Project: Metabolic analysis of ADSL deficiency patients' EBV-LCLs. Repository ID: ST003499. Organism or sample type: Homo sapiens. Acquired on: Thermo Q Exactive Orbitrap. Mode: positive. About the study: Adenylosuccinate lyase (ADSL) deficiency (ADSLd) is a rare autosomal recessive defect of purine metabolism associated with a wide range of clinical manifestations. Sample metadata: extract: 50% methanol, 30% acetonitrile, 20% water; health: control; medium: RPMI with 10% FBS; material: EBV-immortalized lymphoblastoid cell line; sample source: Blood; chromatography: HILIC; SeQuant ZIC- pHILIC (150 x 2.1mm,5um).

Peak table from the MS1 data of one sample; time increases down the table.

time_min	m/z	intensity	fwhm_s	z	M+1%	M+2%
0.22	98.984	2.9e5	10	-	-	-
0.41	98.984	2.9e5	11	-	-	-
0.47	98.984	2.7e5	9	-	-	-
0.64	212.087	1.0e5	25	-	-	-
0.66	98.984	3.0e5	10	-	-	-
0.77	126.055	4.0e5	37	-	-	-
0.85	139.050	1.4e5	39	-	-	-
0.87	98.984	2.7e5	9	-	-	-
0.87	235.913	1.9e5	67	-	-	-
0.87	167.082	1.5e5	20	-	-	-
0.87	229.141	1.3e5	22	-	-	-
0.91	147.984	1.0e5	39	-	-	-
0.98	139.050	1.5e5	10	-	-	-
0.98	103.955	1.2e5	67	-	-	-
1.04	233.915	2.1e5	66	-	-	-
1.04	167.082	1.2e5	18	-	-	-
1.08	102.068	1.0e5	8	-	-	-
1.19	342.202	1.1e5	15	-	-	-
1.21	816.578	5.2e5	14	1	39	-
1.21	577.519	3.4e5	6	-	-	-
1.21	876.558	1.5e5	6	-	-	-
1.23	814.560	1.0e6	6	1	38	-
1.23	788.543	9.3e5	7	1	45	-
1.23	762.529	7.4e5	7	1	41	-
1.23	812.542	4.0e5	7	1	54	-
1.23	887.563	3.4e5	6	-	-	-
1.23	339.289	2.7e5	6	-	-	-
1.23	87.623	2.4e5	4	-	-	-
1.23	864.574	2.0e5	5	-	-	-
1.25	627.535	6.8e5	7	1	42	27
1.25	504.320	6.7e5	10	1	34	-
1.25	880.589	4.9e5	7	-	-	-
1.25	548.346	3.4e5	10	-	-	-
1.25	576.377	2.8e5	6	-	-	-
1.25	684.202	2.0e5	12	-	-	-
1.25	848.613	2.0e5	14	-	-	-
1.25	850.628	1.9e5	7	-	-	-
1.27	663.453	8.2e5	9	-	-	-
1.27	488.325	5.9e5	9	-	-	-
1.27	416.267	5.5e5	7	-	-	-
1.27	742.537	5.3e5	17	-	-	-
1.27	532.351	4.8e5	10	-	-	-
1.27	444.299	4.4e5	7	-	-	-
1.27	740.521	3.9e5	21	-	-	-
1.27	496.421	3.7e5	16	-	-	-
1.27	592.372	3.4e5	4	-	-	-
1.27	854.572	2.8e5	4	-	-	-
1.27	882.600	2.6e5	11	-	-	-
1.29	536.165	8.4e5	7	1	37	28
1.29	864.645	6.8e5	11	1	64	-
1.29	826.630	6.0e5	12	1	56	-
1.29	716.522	5.1e5	16	-	-	-
1.29	538.519	4.5e5	11	-	-	-
1.29	722.507	3.6e5	11	-	-	-
1.29	714.542	3.0e5	15	-	-	-
1.29	818.568	2.5e5	16	1	72	-
1.29	87.733	2.1e5	14	-	-	-
1.29	675.441	1.6e5	10	-	-	-
1.29	425.364	1.5e5	10	-	-	-
1.31	858.599	1.0e6	10	1	55	-
1.31	764.522	8.8e5	14	1	53	-
1.31	706.590	8.7e5	16	1	30	-
1.31	728.522	8.6e5	20	1	53	-
1.31	804.552	8.3e5	14	1	52	-
1.31	820.583	8.0e5	11	-	-	-
1.31	184.073	7.8e5	12	-	-	-
1.31	190.050	7.6e5	14	-	-	-
1.31	87.623	7.2e5	9	-	-	-
1.31	822.599	7.2e5	16	-	-	-
1.31	694.403	7.0e5	6	1	18	-
1.31	767.575	6.3e5	14	-	-	-
1.31	460.294	6.2e5	11	-	-	-
1.31	702.541	6.1e5	12	-	-	-
1.31	84.285	6.0e5	14	-	-	-
1.31	842.659	4.8e5	16	1	45	-
1.31	856.583	3.8e5	12	1	74	-
1.31	740.556	3.6e5	7	-	-	-
1.31	190.145	3.5e5	12	-	-	-
1.31	87.735	3.4e5	16	-	-	-
1.31	738.431	3.2e5	7	-	-	-
1.31	764.558	3.2e5	7	-	-	-
1.31	697.453	3.1e5	11	-	-	-
1.31	87.176	3.0e5	11	-	-	-
1.31	708.488	3.0e5	10	-	-	-
1.31	84.732	2.8e5	11	-	-	-
1.31	125.000	2.6e5	7	-	-	-
1.31	90.066	2.6e5	12	-	-	-
1.31	89.842	2.3e5	10	-	-	-
1.31	777.614	1.7e5	7	-	-	-
1.31	90.290	1.6e5	9	-	-	-
1.31	86.952	1.5e5	5	-	-	-
1.31	78.614	1.0e5	6	-	-	-
1.33	87.398	1.1e6	16	-	-	-
1.33	81.394	9.7e5	15	-	-	-
1.33	692.558	9.7e5	16	1	45	-
1.33	770.604	9.5e5	17	1	54	-
1.33	606.351	9.4e5	11	-	-	-
1.33	562.325	9.3e5	7	1	30	-
1.33	610.184	8.7e5	14	1	55	50
1.33	822.634	8.3e5	12	1	45	-
1.33	824.614	7.4e5	14	1	59	-
1.33	81.393	7.0e5	15	-	-	-
1.33	87.511	6.5e5	16	-	-	-
1.33	502.317	6.4e5	10	1	41	-
1.33	823.602	6.2e5	7	-	-	-
1.33	780.588	5.9e5	14	1	58	-
1.33	590.426	5.6e5	12	-	-	-
1.33	664.460	5.4e5	12	-	-	-
1.33	512.416	5.2e5	10	-	-	-
1.33	518.299	5.0e5	11	-	-	-
1.33	620.436	4.9e5	10	1	24	-
1.33	830.568	4.8e5	11	1	54	-
1.33	778.536	4.8e5	9	-	-	-
1.33	700.572	4.7e5	17	-	-	-
1.33	87.509	4.5e5	17	-	-	-
1.33	717.526	4.4e5	14	-	-	-
1.33	81.506	4.3e5	18	-	-	-
1.33	84.283	4.0e5	15	-	-	-
1.33	570.457	3.9e5	6	-	-	-
1.33	739.546	3.4e5	6	-	-	-
1.33	743.541	3.3e5	17	-	-	-
1.33	81.618	3.2e5	15	-	-	-
1.33	614.483	2.9e5	11	-	-	-
1.33	81.504	2.8e5	14	-	-	-
1.33	540.446	2.7e5	11	-	-	-
1.33	728.556	2.3e5	12	-	-	-
1.33	690.508	1.8e5	12	-	-	-
1.33	90.065	1.5e5	12	-	-	-
1.33	82.950	1.2e5	9	-	-	-
1.36	434.311	1.0e6	12	1	28	-
1.36	690.542	6.9e5	15	1	50	-
1.36	327.141	6.4e5	9	-	-	-
1.36	422.326	5.6e5	9	-	-	-
1.36	488.358	5.3e5	14	-	-	-
1.36	634.452	4.9e5	12	-	-	-
1.36	702.505	4.7e5	15	1	68	-
1.36	417.285	4.4e5	9	-	-	-
1.36	738.543	3.9e5	12	-	-	-
1.36	866.660	3.9e5	20	-	-	-
1.36	752.517	3.3e5	10	-	-	-
1.36	403.232	3.2e5	9	-	-	-
1.36	658.510	2.9e5	5	-	-	-
1.36	644.494	2.8e5	7	-	-	-
1.36	400.306	2.6e5	6	-	-	-
1.36	78.502	2.2e5	14	-	-	-
1.36	736.528	1.5e5	9	-	-	-
1.36	87.174	1.4e5	12	-	-	-
1.36	89.841	1.4e5	10	-	-	-
1.38	754.536	9.5e5	15	-	-	-
1.38	305.159	9.2e5	7	-	-	-
1.38	259.154	8.8e5	18	-	-	-
1.38	760.642	7.7e5	16	-	-	-
1.38	502.374	7.5e5	14	1	36	-
1.38	650.376	7.0e5	10	1	45	-
1.38	546.400	7.0e5	12	1	50	-
1.38	776.582	6.6e5	12	-	-	-
1.38	811.667	5.9e5	15	-	-	-
1.38	322.186	5.6e5	15	-	-	-
1.38	576.410	5.6e5	15	-	-	-
1.38	532.384	5.4e5	12	-	-	-
1.38	526.432	4.4e5	14	-	-	-
1.38	468.390	4.4e5	28	-	-	-
1.38	821.588	3.5e5	11	-	-	-
1.38	78.504	3.5e5	15	-	-	-
1.38	556.441	3.4e5	14	-	-	-
1.38	494.348	3.3e5	12	-	-	-
1.38	785.649	3.2e5	7	-	-	-
1.38	742.573	3.0e5	21	-	-	-
1.38	759.632	2.9e5	7	-	-	-
1.38	678.478	2.9e5	11	-	-	-
1.38	688.523	2.8e5	9	-	-	-
1.38	350.326	2.7e5	19	-	-	-
1.38	336.311	2.6e5	7	-	-	-
1.38	389.112	1.5e5	6	-	-	-
1.38	662.510	1.4e5	6	-	-	-
1.38	82.951	1.4e5	12	-	-	-
1.40	267.172	9.6e5	11	-	-	-
1.40	745.593	9.1e5	20	-	-	-
1.40	414.321	8.9e5	14	-	-	-
1.40	771.571	8.2e5	16	-	-	-
1.40	311.185	7.5e5	9	-	-	-
1.40	692.523	7.1e5	16	-	-	-
1.40	776.610	6.6e5	19	-	-	-
1.40	413.266	6.5e5	15	-	-	-
1.40	773.624	5.4e5	19	-	-	-
1.40	464.285	4.8e5	15	-	-	-
1.40	424.363	4.3e5	19	-	-	-
1.40	444.332	4.2e5	7	-	-	-
1.40	185.081	4.0e5	10	-	-	-
1.40	78.174	3.8e5	15	-	-	-
1.40	370.295	3.8e5	10	-	-	-
1.40	757.621	2.4e5	15	-	-	-
1.40	227.200	2.2e5	6	-	-	-
1.40	779.541	2.1e5	12	-	-	-
1.40	78.173	2.0e5	14	-	-	-
1.42	458.348	9.1e5	14	-	-	-
1.42	731.606	8.5e5	15	-	-	-
1.42	689.558	6.6e5	11	-	-	-
1.42	628.382	6.4e5	14	2	55	-
1.42	664.527	5.8e5	11	1	33	-
1.42	672.409	4.4e5	20	-	-	-
1.42	432.238	4.2e5	18	1	38	-
1.42	308.280	4.2e5	7	-	-	-
1.42	476.323	3.9e5	16	-	-	-
1.42	380.337	3.9e5	7	-	-	-
1.42	737.579	3.8e5	20	-	-	-
1.42	280.263	3.7e5	15	-	-	-
1.42	296.258	3.6e5	11	-	-	-
1.42	323.185	3.3e5	11	-	-	-
1.42	420.244	3.0e5	13	-	-	-
1.42	717.590	3.0e5	12	-	-	-
1.42	406.280	2.4e5	6	-	-	-
1.44	392.265	8.9e5	12	-	-	-
1.44	387.180	7.0e5	10	-	-	-
1.44	650.398	5.3e5	4	2	81	-
1.44	277.128	4.7e5	9	-	-	-
1.44	272.186	4.3e5	7	-	-	-
1.44	407.301	4.3e5	15	-	-	-
1.44	584.858	4.1e5	11	-	-	-
1.44	709.547	3.9e5	15	-	-	-
1.44	358.222	3.7e5	13	-	-	-
1.44	376.233	3.4e5	13	-	-	-
1.44	729.590	3.3e5	18	-	-	-
1.44	352.306	2.4e5	7	-	-	-
1.46	243.183	7.5e5	10	-	-	-
1.46	606.371	6.3e5	10	2	60	-
1.46	316.212	6.3e5	13	-	-	-
1.46	540.330	6.1e5	10	2	55	-
1.46	474.291	4.0e5	13	-	-	-
1.46	140.011	3.7e5	31	-	-	-
1.46	378.213	3.6e5	16	-	-	-
1.46	380.228	3.5e5	10	-	-	-
1.46	652.411	3.2e5	10	-	-	-
1.46	421.318	2.9e5	13	-	-	-
1.48	419.240	1.0e6	15	-	-	-
1.48	285.133	7.6e5	13	-	-	-
1.48	318.191	7.3e5	11	-	-	-
1.48	562.344	5.3e5	14	2	97	-
1.48	334.186	5.1e5	14	-	-	-
1.48	98.984	4.3e5	55	-	-	-
1.48	755.539	4.0e5	41	-	-	-
1.48	198.185	3.4e5	13	-	-	-
1.48	139.112	3.3e5	9	-	-	-
1.48	251.164	3.2e5	11	-	-	-
1.48	328.321	3.2e5	18	-	-	-
1.48	392.228	3.0e5	9	-	-	-
1.48	269.174	2.4e5	9	-	-	-
1.48	256.154	1.9e5	6	-	-	-
1.48	286.201	1.9e5	8	-	-	-
1.50	564.359	7.3e5	11	-	-	-
1.50	267.123	7.1e5	14	-	-	-
1.50	366.148	6.9e5	8	-	-	-
1.50	466.329	6.6e5	13	-	-	-
1.50	123.080	6.6e5	15	-	-	-
1.50	274.165	5.3e5	9	-	-	-
1.50	114.037	5.0e5	5	-	-	-
1.50	320.207	4.7e5	10	-	-	-
1.50	436.355	4.7e5	11	-	-	-
1.50	224.186	4.6e5	6	-	-	-
1.50	267.159	4.5e5	9	-	-	-
1.50	438.169	4.4e5	6	-	-	-
1.50	255.159	4.1e5	10	-	-	-
1.50	438.298	3.7e5	11	-	-	-
1.50	288.180	3.7e5	14	-	-	-
1.50	253.180	3.4e5	18	-	-	-
1.50	306.191	3.1e5	14	-	-	-
1.50	195.138	3.0e5	14	-	-	-
1.50	225.148	2.9e5	19	-	-	-
1.50	239.164	2.9e5	9	-	-	-
1.50	480.308	2.8e5	10	-	-	-
1.50	253.143	2.6e5	9	-	-	-
1.50	185.117	2.5e5	13	-	-	-
1.50	449.349	2.4e5	10	-	-	-
1.50	364.232	2.3e5	10	-	-	-
1.50	158.154	2.2e5	15	-	-	-
1.50	235.154	2.0e5	8	-	-	-
1.52	520.332	1.0e6	9	1	28	-
1.52	482.324	7.6e5	11	-	-	-
1.52	480.345	7.0e5	10	-	-	-
1.52	584.356	6.3e5	15	-	-	-
1.52	608.385	5.5e5	10	-	-	-
1.52	209.154	5.4e5	13	-	-	-
1.52	200.164	5.1e5	8	-	-	-
1.52	325.248	4.7e5	9	-	-	-
1.52	192.138	4.6e5	10	-	-	-
1.52	211.133	4.4e5	13	-	-	-
1.52	153.091	4.4e5	15	-	-	-
1.52	272.149	4.3e5	14	-	-	-
1.52	348.202	3.8e5	14	-	-	-
1.52	181.122	3.7e5	16	-	-	-
1.52	227.128	3.7e5	16	-	-	-
1.52	560.328	3.6e5	6	-	-	-
1.52	229.143	3.4e5	5	-	-	-
1.52	137.096	3.2e5	15	-	-	-
1.52	604.354	3.2e5	8	-	-	-
1.52	239.128	3.2e5	14	-	-	-
1.52	332.207	3.0e5	14	-	-	-
1.52	111.080	2.9e5	16	-	-	-
1.52	241.143	2.9e5	14	-	-	-
1.52	244.154	2.8e5	19	-	-	-
1.52	316.176	2.8e5	18	-	-	-
1.52	227.164	2.7e5	9	-	-	-
1.52	302.160	2.3e5	9	-	-	-
1.52	271.154	2.1e5	9	-	-	-
1.52	109.065	2.1e5	8	-	-	-
1.52	237.149	1.8e5	8	-	-	-
1.54	290.160	1.1e6	9	-	-	-
1.54	434.339	9.7e5	11	-	-	-
1.54	336.201	7.1e5	9	-	-	-
1.54	518.318	6.3e5	13	2	32	-
1.54	167.107	5.4e5	15	-	-	-
1.54	399.358	5.1e5	9	-	-	-
1.54	262.165	4.6e5	9	-	-	-
1.54	494.324	4.4e5	9	-	-	-
1.54	508.376	4.3e5	14	-	-	-
1.54	169.086	4.0e5	14	-	-	-
1.54	101.060	4.0e5	10	-	-	-
1.54	97.065	3.7e5	13	-	-	-
1.54	260.149	3.5e5	16	-	-	-
1.54	171.102	3.5e5	9	-	-	-
1.54	192.102	3.4e5	8	-	-	-
1.54	292.175	3.3e5	10	-	-	-
1.54	123.117	2.8e5	11	-	-	-
1.54	139.075	2.6e5	19	-	-	-
1.54	286.165	2.5e5	9	-	-	-
1.54	165.091	2.5e5	19	-	-	-
1.54	121.101	2.4e5	10	-	-	-
1.54	169.122	2.3e5	5	-	-	-
1.54	107.086	2.2e5	10	-	-	-
1.54	183.138	2.1e5	10	-	-	-
1.54	338.217	2.1e5	5	-	-	-
1.54	209.117	2.1e5	10	-	-	-
1.54	346.186	1.9e5	10	-	-	-
1.54	113.060	1.9e5	14	-	-	-
1.56	186.149	5.8e5	8	-	-	-
1.56	278.160	5.4e5	9	-	-	-
1.56	230.248	4.4e5	8	-	-	-
1.56	304.175	4.4e5	14	-	-	-
1.56	324.202	4.2e5	6	-	-	-
1.56	115.075	3.3e5	14	-	-	-
1.56	516.302	3.2e5	6	-	-	-
1.56	468.308	3.1e5	5	-	-	-
1.56	276.144	2.7e5	10	-	-	-
1.56	300.181	1.9e5	10	-	-	-
1.59	179.128	1.0e6	8	-	-	-
1.59	193.143	7.8e5	9	-	-	-
1.59	272.258	7.2e5	8	-	-	-
1.59	183.102	7.1e5	13	-	-	-
1.59	171.149	5.9e5	15	-	-	-
1.59	109.101	5.9e5	14	-	-	-
1.59	197.117	3.5e5	14	-	-	-
1.59	212.164	3.3e5	8	-	-	-
1.59	472.275	2.6e5	5	-	-	-
1.59	276.180	2.6e5	13	-	-	-
1.59	266.160	2.5e5	11	-	-	-
1.59	271.166	1.7e5	9	-	-	-
1.61	180.102	6.5e5	13	-	-	-
1.61	155.107	5.9e5	11	-	-	-
1.61	230.175	4.0e5	14	-	-	-
1.61	256.165	3.6e5	15	-	-	-
1.61	141.091	3.3e5	16	-	-	-
1.61	118.065	2.3e5	25	-	-	-
1.61	408.324	2.1e5	5	-	-	-
1.61	144.102	1.7e5	49	-	-	-
1.63	283.175	1.0e6	5	-	-	-
1.63	231.124	9.0e5	9	-	-	-
1.63	230.140	6.3e5	20	-	-	-
1.63	261.121	5.5e5	5	-	-	-
1.63	122.096	5.1e5	13	-	-	-
1.63	158.118	5.0e5	8	-	-	-
1.63	198.149	4.9e5	8	-	-	-
1.63	218.139	4.8e5	6	-	-	-
1.63	313.176	3.8e5	21	-	-	-
1.63	234.134	3.8e5	53	-	-	-
1.63	202.086	2.6e5	6	-	-	-
1.65	152.071	8.8e5	4	-	-	-
1.65	219.113	6.6e5	9	-	-	-
1.65	184.133	6.4e5	6	-	-	-
1.65	225.135	5.9e5	5	-	-	-
1.65	228.123	5.2e5	8	-	-	-
1.65	216.159	4.9e5	5	-	-	-
1.65	142.123	4.3e5	4	-	-	-
1.65	198.112	3.5e5	10	-	-	-
1.65	192.159	3.1e5	5	-	-	-
1.65	204.123	3.1e5	10	-	-	-
1.65	246.134	3.0e5	13	-	-	-
1.65	144.066	2.9e5	6	-	-	-
1.65	244.118	2.9e5	10	-	-	-
1.65	200.128	2.8e5	13	-	-	-
1.65	242.138	2.8e5	11	-	-	-
1.65	158.081	2.7e5	14	-	-	-
1.65	156.138	2.6e5	6	-	-	-
1.65	216.123	2.6e5	19	-	-	-
1.65	203.139	2.3e5	6	-	-	-
1.65	125.096	2.2e5	19	-	-	-
1.65	185.081	2.0e5	10	-	-	-
1.65	111.044	1.9e5	18	-	-	-
1.65	152.107	1.9e5	6	-	-	-
1.65	232.118	1.9e5	13	-	-	-
1.65	496.421	1.5e5	10	-	-	-
